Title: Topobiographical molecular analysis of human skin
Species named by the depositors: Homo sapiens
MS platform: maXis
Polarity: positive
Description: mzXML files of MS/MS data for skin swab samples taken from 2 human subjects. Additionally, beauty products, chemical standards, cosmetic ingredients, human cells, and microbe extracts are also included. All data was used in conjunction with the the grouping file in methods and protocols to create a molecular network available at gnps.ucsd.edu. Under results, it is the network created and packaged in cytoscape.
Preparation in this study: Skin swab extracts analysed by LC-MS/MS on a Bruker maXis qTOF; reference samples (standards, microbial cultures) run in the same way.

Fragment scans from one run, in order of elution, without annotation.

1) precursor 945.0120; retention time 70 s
mz	601.6475	633.7976	645.1632	670.7394	679.2181	719.5959	737.4651	742.4096	759.9221	781.3533	818.9914	839.2166	845.5312	864.8685	921.9805	929.9444	932.2261	942.3024	943.0291
RelativeIntensity	415	339	339	461	1000	585	816	461	508	831	492	692	400	508	431	523	292	292	308

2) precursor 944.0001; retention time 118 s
mz	489.7631	669.8693	766.6086	796.9736	861.4913	902.9852	922.7113	933.5867
RelativeIntensity	568	838	730	730	1000	784	946	838

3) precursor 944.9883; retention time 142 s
mz	619.5444	622.6669	633.5773	679.8661	788.6581	791.2740	830.3564	834.9875	846.6071	855.3324	910.2488	939.0209	939.1489	944.9815
RelativeIntensity	294	304	272	663	413	718	576	326	250	489	370	250	315	1000

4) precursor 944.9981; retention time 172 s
mz	629.6389	643.6235	675.6620	729.8752	787.6141	801.5164	807.7839	823.6650	825.4238	839.2166	839.3779	843.3755	858.9423	863.1498	884.3829	903.0988	921.9805	925.9340	927.6473	940.2341	944.9869
RelativeIntensity	353	324	438	409	295	286	210	495	400	190	219	314	362	362	333	457	324	200	295	324	1000

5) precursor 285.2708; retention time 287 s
mz	97.9897	106.0822	125.0916	195.1082	215.8905	224.9337	238.8602	245.8820	285.2677
RelativeIntensity	551	423	397	449	641	295	474	269	1000

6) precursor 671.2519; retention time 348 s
mz	224.0785	225.2141	251.0639	265.1042	279.0945	292.1173	302.1302	326.9669	344.6959	347.0630	347.1228	348.1288	349.1252	349.3564	350.0779	365.1353	396.9140	424.4405	426.1056	430.7571	555.1200	580.7971	587.6613	595.0897	597.9750	603.1263	661.5260	669.3340
RelativeIntensity	82	72	97	93	88	93	55	99	50	53	1000	261	63	57	46	70	61	53	50	59	48	44	53	78	107	61	80	76

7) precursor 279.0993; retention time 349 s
mz	105.0311	106.0330	141.0733	151.0502	152.0571	153.0636	165.0678	166.0686	167.0845	168.0521	176.0581	178.0743	179.0810	180.0700	193.0607	194.0710	195.0784	196.0803	204.0874	205.0638	206.0610	218.8843	223.0724	224.0767	225.0828	251.0653	252.0764	279.0978
RelativeIntensity	73	65	86	70	115	76	334	110	101	61	90	233	154	60	64	60	373	176	65	105	65	61	1000	188	57	274	107	77

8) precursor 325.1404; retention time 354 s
mz	137.9818	151.0471	152.0591	165.0661	166.0732	167.0815	178.0744	179.0804	190.0703	192.0871	194.0718	195.0770	199.0924	203.0844	204.0917	205.0644	207.1164	208.1130	223.0738	223.1188	223.1476	224.0776	233.0558	233.0863	234.0581	251.0695	251.1035	252.0728
RelativeIntensity	87	95	187	197	104	365	143	176	98	85	168	257	85	110	118	457	95	85	1000	220	98	147	400	112	166	380	237	93

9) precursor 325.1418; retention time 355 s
mz	102.0430	151.0513	153.0573	165.0663	167.0841	176.0585	177.0662	178.0736	179.0829	189.0681	190.8756	195.0791	195.1137	196.0789	205.0630	206.0662	208.1188	223.0719	223.2278	224.0755	233.0574	234.0681	248.9319	251.0727	251.1019	252.0997	254.0188	269.0890
RelativeIntensity	111	138	116	229	377	98	236	550	251	173	121	485	118	151	462	208	106	1000	103	141	560	111	123	206	201	103	106	103

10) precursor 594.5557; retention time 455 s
mz	97.0980	156.9795	182.0852	222.1476	253.2492	271.8690	299.1578	316.9365	320.8537	331.1083	341.0906	392.9500	413.0540	446.7064	489.7675	490.7494	507.0154	507.3602	575.4034	579.4510	588.0085	589.0844	590.5381	591.3939	592.4777	592.9522	594.5475
RelativeIntensity	229	149	278	164	154	159	239	289	189	144	204	134	189	104	124	124	119	129	224	114	144	99	114	219	239	149	1000

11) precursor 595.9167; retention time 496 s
mz	192.9419	199.1261	235.2623	269.8725	275.1185	309.1883	327.1971	377.7952	426.9968	427.2434	435.3010	450.0247	461.7569	462.6804	465.2420	465.8557	481.3405	536.7291	548.7658	577.2224	579.5498	584.9247	584.9521	587.3769	587.9216	588.4108	592.4293	593.5476
RelativeIntensity	113	104	113	115	110	126	135	118	93	99	110	124	99	102	154	110	110	102	99	115	104	107	126	107	190	104	110	1000

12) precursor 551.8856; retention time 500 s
mz	151.1638	184.8976	195.1221	222.1416	252.8727	261.1267	265.1819	287.1791	362.8891	378.2166	381.2976	412.9408	413.2480	422.2390	509.9976	515.2974	519.1509	528.9709	535.4904	540.8884	541.3649	541.8939	543.3842	543.8823	544.3814	548.6400	549.4149	551.8895
RelativeIntensity	711	456	644	567	467	500	533	556	444	433	456	433	433	456	644	433	533	589	544	478	544	589	500	633	456	677	677	1000

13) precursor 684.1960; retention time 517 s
mz	139.0772	147.0621	167.0507	207.0299	221.1379	227.9292	289.2487	307.1076	325.9788	344.9691	389.2451	397.9885	416.2532	419.0005	444.3766	444.8337	495.2677	496.2541	509.4767	523.5009	552.3316	609.3990	663.4458	664.4557	665.4594	669.7971	678.6273	684.1902
RelativeIntensity	312	275	269	381	331	344	288	244	262	294	250	325	256	281	262	363	444	269	250	256	262	269	1000	725	288	269	350	656

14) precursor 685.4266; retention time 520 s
mz	147.0669	207.0299	226.0446	249.9904	250.9742	268.9748	286.0142	287.1791	296.0940	297.2929	329.0704	341.0135	355.0757	361.0275	422.8400	429.0838	430.0782	431.0857	432.0954	445.1819	455.3264	464.8861	482.9518	552.3121	609.4039	664.4396	665.4601	685.4337
RelativeIntensity	183	96	126	105	93	135	114	111	108	123	120	102	183	105	126	344	129	162	132	111	120	171	96	120	126	105	96	1000

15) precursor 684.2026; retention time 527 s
mz	149.0415	209.0292	221.0847	225.0410	281.0481	281.9123	322.2016	341.9763	342.0168	355.0553	356.0793	359.0276	421.0058	430.2536	439.2059	464.9075	475.0043	551.3329	552.3238	561.9208	565.4999	607.3924	608.3947	653.1486	663.4495	664.4457	665.4540	684.2010
RelativeIntensity	207	310	347	272	202	193	239	239	352	188	193	253	225	202	197	207	221	469	362	193	197	352	329	216	1000	216	314	446

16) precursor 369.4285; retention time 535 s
mz	107.9647	184.8814	202.9893	233.9129	268.2577	284.2344	284.8080	287.8299	300.9422	311.2830	340.8593	367.1830	367.2691	367.3694	367.6744	369.4241
RelativeIntensity	106	134	94	128	158	88	85	85	119	64	103	115	125	103	85	1000

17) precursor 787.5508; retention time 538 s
mz	97.0882	180.9919	195.0006	196.0343	205.0687	285.2714	299.2575	313.1947	320.2377	361.1484	377.8647	400.2650	427.2928	484.2989	512.3851	533.3802	562.3876	593.5533	594.5496	596.5557	605.5414	609.9195	619.9107	621.8632	721.4856	781.4587	783.6562	784.6629
RelativeIntensity	297	222	805	238	184	281	189	200	249	184	238	313	238	189	200	265	270	1000	924	340	205	319	238	205	227	189	195	384

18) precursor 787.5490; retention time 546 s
mz	156.0688	194.9721	194.9989	233.1622	243.9399	283.2529	327.9602	380.0870	432.2897	438.8017	489.3626	496.8214	506.7780	508.7094	563.3124	580.6868	593.5446	594.4204	594.5466	595.5500	596.5537	767.6198	783.6442	784.6554	784.9484	785.2214	785.6450	787.5415
RelativeIntensity	76	81	260	81	95	83	102	90	85	95	92	95	94	85	85	97	293	87	767	138	85	92	177	97	97	78	83	1000

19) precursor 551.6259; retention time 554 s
mz	177.1040	215.0905	216.9173	223.0615	258.9843	265.0168	268.1502	269.3010	295.0956	327.1935	345.9117	355.0668	385.1753	414.7776	480.9915	486.9767	534.5106	535.4582	537.2360	548.1464	548.4863	548.6213	549.3203	549.9218	550.0150	551.6284
RelativeIntensity	153	113	104	92	144	104	110	76	116	125	156	107	107	92	171	101	101	196	95	98	113	80	89	92	86	1000

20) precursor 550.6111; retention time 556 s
mz	129.9831	175.1246	214.9622	221.1320	226.9472	258.8243	298.3543	328.9081	349.8472	353.0909	359.2198	365.3253	371.0034	375.2791	379.9241	395.8094	408.1457	422.8154	449.3626	463.1468	477.0089	481.8773	485.1220	486.7923	537.3697	541.4019	547.4575	548.8361
RelativeIntensity	640	880	740	740	860	740	720	1000	760	380	840	460	580	540	860	800	600	820	760	940	900	1000	560	640	840	840	880	940

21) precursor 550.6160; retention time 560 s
mz	210.0829	226.9485	259.9101	281.0547	299.3401	308.7164	355.8542	356.0606	367.3465	371.1029	399.2511	407.0696	411.1847	413.8910	455.4325	461.8381	471.7807	485.2315	509.3780	521.7687	531.3611	535.4720	548.3186	548.4304	548.6088	550.6241
RelativeIntensity	60	63	39	57	71	68	49	47	39	52	41	37	57	44	41	41	33	35	25	55	40	109	76	43	44	1000

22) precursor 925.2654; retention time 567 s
mz	155.9794	175.9890	177.9573	207.0357	221.0818	225.0351	247.9320	265.9435	266.9945	281.0426	282.0453	299.0890	340.9196	355.0717	356.0709	359.0205	371.0928	373.0995	429.0842	430.0854	445.1819	506.1425	524.9762	770.9592	789.9892	875.0395	922.0040	923.0063
RelativeIntensity	131	128	152	262	128	136	134	131	233	366	166	126	128	227	184	275	275	198	257	131	136	131	150	128	136	136	1000	174

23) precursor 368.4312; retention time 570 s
mz	107.9668	185.1140	197.9743	200.9713	214.9681	268.2675	283.1424	284.8181	299.2404	304.1593	313.1665	324.3399	353.2928	366.1204
RelativeIntensity	847	322	610	390	932	983	661	627	644	475	780	729	729	1000

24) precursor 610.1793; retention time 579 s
mz	149.0421	207.0271	221.0814	222.0764	225.0679	239.0935	250.9652	266.9994	267.9952	281.0486	285.0050	286.0142	299.0237	299.0538	326.9651	328.9658	353.2217	355.0676	356.0658	357.0665	372.0997	384.9583	400.9904	403.0031	403.9586	415.1179	527.4077	610.1744
RelativeIntensity	86	143	154	71	74	69	132	146	82	228	125	72	72	158	183	80	71	1000	298	128	74	71	80	71	72	80	75	112

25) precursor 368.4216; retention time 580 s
mz	129.9808	207.8606	268.2642	270.7487	278.2147	312.1748	323.8995	324.3363	351.3144	366.2724	368.4236
RelativeIntensity	104	95	86	47	86	67	82	95	75	98	1000

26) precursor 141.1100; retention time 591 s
mz	98.0646	98.9587	103.9484	112.0841	112.8692	113.0828	116.9689	139.1124	141.1117
RelativeIntensity	36	43	45	336	16	74	31	19	1000

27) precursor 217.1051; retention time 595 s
mz	215.1343	217.1036
RelativeIntensity	143	1000
